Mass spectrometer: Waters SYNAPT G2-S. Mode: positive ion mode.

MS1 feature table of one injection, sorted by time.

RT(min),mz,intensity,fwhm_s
10.52,763.2932,3.9e3,46
10.52,750.4552,3.6e3,34
10.52,818.5272,3.5e3,43
10.52,707.2642,3.3e3,41
10.52,705.9431,3.2e3,34
10.60,758.5653,2.4e4,24
10.60,780.5466,1.6e4,29
10.60,688.4331,6.8e3,33
10.60,793.5005,6.0e3,34
10.60,748.4705,5.9e3,43
10.60,696.4464,5.8e3,75
10.60,726.4479,5.7e3,41
10.60,849.5406,5.4e3,38
10.60,734.2714,5.4e3,33
10.60,724.2744,5.1e3,21
10.60,759.0700,5.1e3,17
10.60,758.4886,4.9e3,29
10.60,747.4755,4.7e3,37
10.60,764.6804,4.6e3,29
10.60,844.5273,4.2e3,26
10.60,724.4653,3.9e3,17
10.60,814.5170,3.8e3,71
10.60,831.5181,3.6e3,29
10.60,826.5286,3.5e3,50
10.60,801.5180,2.9e3,24
10.60,738.6562,2.8e3,21
10.60,767.6787,2.8e3,34
10.66,796.5166,9.2e3,38
10.66,740.4590,5.7e3,61
10.66,751.4847,4.7e3,79
10.66,709.0451,4.4e3,29
10.66,823.5242,4.3e3,45
10.66,703.4488,3.6e3,61
10.66,785.0928,3.5e3,17
10.66,748.7979,3.3e3,43
10.66,678.2705,3.1e3,21
10.72,737.4717,6.2e3,55
10.72,776.2834,4.3e3,16
10.72,664.4235,4.1e3,45
10.72,665.4206,4.0e3,41
10.72,703.4336,3.8e3,49
10.72,681.4346,3.8e3,41
10.72,747.0666,3.7e3,29
10.72,775.2997,3.6e3,34
10.72,817.5061,3.5e3,36
10.72,707.8529,3.4e3,16
10.72,715.9491,3.2e3,41
10.72,848.5294,3.1e3,41
10.72,770.6732,3.1e3,33
10.72,729.8602,3.0e3,17
10.72,699.9320,2.9e3,38
10.72,814.1152,2.9e3,24
10.72,684.9240,2.8e3,29
10.72,706.9376,2.5e3,66
10.72,728.7863,2.3e3,41
10.81,779.4863,6.1e3,29
10.81,712.4547,5.0e3,21
10.81,724.1108,3.5e3,66
10.81,767.2810,3.1e3,21
10.81,704.9343,3.0e3,34
10.81,667.9127,2.6e3,65
10.81,701.9299,2.5e3,29
10.87,753.4748,4.9e3,49
10.87,691.4404,4.4e3,33
10.87,795.5060,3.9e3,53
10.87,765.4922,3.9e3,20
10.87,757.4756,3.5e3,82
10.87,757.6834,3.5e3,17
10.87,834.5242,3.2e3,33
10.87,753.2631,2.9e3,36
10.87,738.0624,2.6e3,22
10.87,753.0682,2.6e3,34
10.87,718.4706,2.4e3,29
10.95,715.6217,3.6e3,41
10.95,693.4355,3.6e3,29
10.95,698.4362,3.3e3,34
10.95,711.6470,3.0e3,24
10.95,723.6528,3.0e3,34
10.95,644.4015,3.0e3,29
10.95,749.8710,2.5e3,25
11.01,686.4263,3.5e3,29
11.01,690.4311,3.4e3,37
11.01,694.7611,3.0e3,53
11.01,718.9551,2.8e3,42
11.01,687.2546,2.3e3,69
11.01,767.9776,2.1e3,29
11.01,686.5995,2.1e3,29
11.09,726.4540,4.4e3,37
11.09,810.5165,4.1e3,34
11.09,709.4357,4.1e3,34
11.09,725.4516,3.7e3,37
11.09,741.4728,3.5e3,34
11.09,756.4908,2.9e3,34
11.09,701.1088,2.4e3,25
11.09,752.8680,2.3e3,24
11.09,733.7934,2.3e3,49
11.09,743.0717,2.3e3,20
11.09,819.5328,2.3e3,20
11.15,798.5191,3.2e3,53
11.15,745.4595,2.9e3,25
